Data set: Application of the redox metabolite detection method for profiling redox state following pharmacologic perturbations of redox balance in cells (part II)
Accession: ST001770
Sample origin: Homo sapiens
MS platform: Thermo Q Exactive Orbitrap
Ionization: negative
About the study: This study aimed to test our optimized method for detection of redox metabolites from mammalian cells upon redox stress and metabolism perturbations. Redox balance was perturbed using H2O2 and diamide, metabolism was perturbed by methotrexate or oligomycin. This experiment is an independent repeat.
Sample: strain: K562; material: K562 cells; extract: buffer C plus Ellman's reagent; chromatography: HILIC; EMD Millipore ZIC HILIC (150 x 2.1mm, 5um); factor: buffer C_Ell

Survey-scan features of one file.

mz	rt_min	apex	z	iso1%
148.033	8.92	5.4e5	-	-
149.046	8.92	5.2e5	-	-
166.054	8.92	4.5e5	-	-
281.249	8.92	2.8e5	-	-
365.053	8.92	2.5e5	-	-
270.011	8.92	2.4e5	-	-
194.046	8.92	2.2e5	-	-
151.985	8.92	2.1e5	-	-
170.997	8.92	1.9e5	-	-
207.034	8.92	1.8e5	-	-
559.134	8.92	1.4e5	-	-
227.008	8.92	1.2e5	-	-
143.976	8.92	1.1e5	-	-
287.010	8.92	1.0e5	-	-
247.004	8.92	9.9e4	-	-
239.060	8.92	9.4e4	-	-
227.006	8.92	9.2e4	-	-
425.147	8.92	8.6e4	-	-
164.072	8.92	8.6e4	-	-
329.997	8.92	8.5e4	-	-
282.972	8.92	8.4e4	-	-
381.074	8.92	8.2e4	-	-
158.127	8.92	8.1e4	-	-
249.025	8.92	7.9e4	-	-
99.045	8.92	7.6e4	-	-
229.959	8.92	7.4e4	-	-
546.172	8.92	7.4e4	-	-
419.069	8.92	7.2e4	-	-
329.013	8.92	7.0e4	-	-
250.046	8.92	6.7e4	-	-
263.041	8.92	5.9e4	-	-
237.062	8.92	5.8e4	-	-
261.983	8.92	5.7e4	-	-
494.046	8.94	1.7e5	1	27
427.127	8.94	9.0e4	1	39
331.017	8.94	9.0e4	-	-
317.025	8.94	7.2e4	-	-
293.010	8.94	6.1e4	-	-
359.120	8.96	7.2e5	1	11
95.014	8.96	6.9e5	-	-
275.054	8.96	6.3e5	1	2
280.977	8.96	4.7e5	-	-
115.076	8.96	3.7e5	-	-
353.073	8.96	3.6e5	-	-
421.227	8.96	3.1e5	1	21
95.934	8.96	2.6e5	-	-
125.024	8.96	2.5e5	-	-
115.040	8.96	1.9e5	-	-
547.169	8.96	1.9e5	1	12
153.017	8.96	1.7e5	-	-
130.999	8.96	1.6e5	-	-
141.017	8.96	1.5e5	-	-
181.992	8.96	1.5e5	-	-
137.987	8.96	1.3e5	-	-
171.103	8.96	1.3e5	-	-
88.012	8.96	1.2e5	-	-
93.035	8.96	1.1e5	-	-
223.029	8.96	1.0e5	-	-
312.172	8.96	8.8e4	-	-
144.030	8.96	8.5e4	-	-
678.140	8.96	7.4e4	-	-
233.044	8.96	7.2e4	-	-
314.001	8.96	7.0e4	-	-
544.086	8.96	7.0e4	-	-
265.148	8.96	6.3e4	-	-
516.028	8.96	6.3e4	-	-
381.052	8.96	5.7e4	-	-
383.986	8.98	2.6e5	1	24
309.916	9.00	7.1e5	1	12
397.079	9.00	4.6e5	1	19
401.058	9.00	3.9e5	-	-
130.087	9.00	3.5e5	-	-
265.057	9.00	3.4e5	-	-
229.977	9.00	3.3e5	-	-
380.072	9.00	3.2e5	-	-
331.089	9.00	2.6e5	-	-
381.032	9.00	2.2e5	-	-
245.030	9.00	2.0e5	-	-
803.098	9.00	1.9e5	-	-
396.096	9.00	1.9e5	-	-
277.033	9.00	1.8e5	-	-
523.100	9.00	1.7e5	-	-
347.026	9.00	1.7e5	-	-
607.940	9.00	1.6e5	1	22
793.178	9.00	1.5e5	-	-
233.155	9.00	1.5e5	-	-
78.959	9.00	1.5e5	-	-
396.084	9.00	1.4e5	-	-
239.077	9.00	1.3e5	-	-
332.012	9.00	1.2e5	-	-
140.982	9.00	1.2e5	-	-
246.020	9.00	1.0e5	-	-
562.038	9.00	1.0e5	-	-
131.024	9.00	9.7e4	-	-
300.120	9.00	9.5e4	-	-
297.153	9.00	9.3e4	-	-
350.023	9.00	9.1e4	-	-
278.982	9.00	9.0e4	-	-
360.071	9.00	8.9e4	-	-
185.987	9.00	8.6e4	-	-
522.105	9.00	8.3e4	-	-
369.029	9.00	7.6e4	-	-
229.002	9.00	7.4e4	-	-
398.059	9.00	6.2e4	-	-
261.150	9.00	6.2e4	-	-
331.040	9.00	6.1e4	-	-
277.944	9.00	5.9e4	-	-
227.104	9.01	3.4e5	-	-
231.099	9.01	1.8e5	-	-
435.079	9.01	1.6e5	1	37
335.062	9.01	1.4e5	-	-
431.105	9.01	1.3e5	-	-
407.168	9.01	6.4e4	-	-
379.017	9.01	5.7e4	-	-
842.172	9.03	4.4e5	-	-
80.965	9.03	2.7e5	-	-
239.065	9.03	2.3e5	-	-
313.062	9.03	2.1e5	-	-
169.015	9.03	1.8e5	-	-
287.017	9.03	1.6e5	1	30
336.095	9.03	1.3e5	-	-
181.029	9.03	1.3e5	-	-
342.060	9.03	1.3e5	-	-
227.065	9.03	1.2e5	-	-
314.112	9.03	1.1e5	-	-
521.105	9.03	1.1e5	-	-
685.138	9.03	1.1e5	-	-
241.012	9.03	1.1e5	-	-
241.218	9.03	9.6e4	-	-
662.606	9.03	9.3e4	-	-
254.079	9.03	9.2e4	-	-
303.465	9.03	8.8e4	-	-
82.770	9.03	8.7e4	-	-
481.165	9.03	8.7e4	-	-
293.052	9.03	8.2e4	-	-
227.994	9.03	7.5e4	-	-
322.114	9.03	7.1e4	-	-
576.031	9.03	6.9e4	-	-
249.150	9.03	6.7e4	-	-
475.065	9.03	5.9e4	-	-
370.100	9.03	5.9e4	-	-
413.040	9.03	5.8e4	-	-
383.048	9.05	9.0e5	1	19
288.076	9.05	5.4e5	-	-
385.147	9.05	2.2e5	-	-
363.075	9.07	6.1e5	1	14
275.089	9.07	5.2e5	-	-
331.093	9.07	3.5e5	-	-
130.015	9.07	3.2e5	-	-
276.064	9.07	2.8e5	-	-
382.105	9.07	2.5e5	-	-
73.570	9.07	2.5e5	-	-
138.020	9.07	2.4e5	-	-
402.166	9.07	2.3e5	-	-
121.041	9.07	2.2e5	-	-
994.186	9.07	2.2e5	-	-
663.153	9.07	1.9e5	1	46
73.568	9.07	1.7e5	-	-
81.046	9.07	1.7e5	-	-
380.048	9.07	1.7e5	-	-
295.885	9.07	1.7e5	-	-
100.986	9.07	1.5e5	-	-
210.034	9.07	1.5e5	-	-
362.078	9.07	1.5e5	-	-
235.122	9.07	1.5e5	-	-
308.036	9.07	1.4e5	-	-
254.016	9.07	1.3e5	-	-
684.088	9.07	1.2e5	-	-
331.099	9.07	1.2e5	-	-
353.993	9.07	1.2e5	-	-
475.148	9.07	1.2e5	-	-
698.083	9.07	1.1e5	1	26
357.047	9.07	1.1e5	-	-
493.125	9.07	9.4e4	-	-
305.065	9.07	8.8e4	-	-
282.029	9.07	8.6e4	-	-
243.030	9.07	7.5e4	-	-
323.063	9.07	7.5e4	-	-
365.136	9.07	7.5e4	-	-
329.079	9.07	7.4e4	-	-
250.145	9.07	6.9e4	-	-
387.079	9.09	1.9e5	-	-
316.017	9.09	9.5e4	-	-
146.059	9.10	9.7e5	-	-
108.012	9.10	9.1e5	-	-
109.041	9.10	8.0e5	-	-
101.072	9.10	4.3e5	-	-
218.067	9.10	4.2e5	-	-
292.059	9.10	3.5e5	-	-
369.058	9.10	3.5e5	-	-
122.033	9.10	3.0e5	-	-
478.069	9.10	2.9e5	1	6
125.036	9.10	2.7e5	-	-
193.024	9.10	2.5e5	-	-
375.038	9.10	2.4e5	-	-
366.041	9.10	2.3e5	-	-
87.045	9.10	2.2e5	-	-
336.105	9.10	2.1e5	-	-
395.065	9.10	2.0e5	-	-
257.078	9.10	2.0e5	-	-
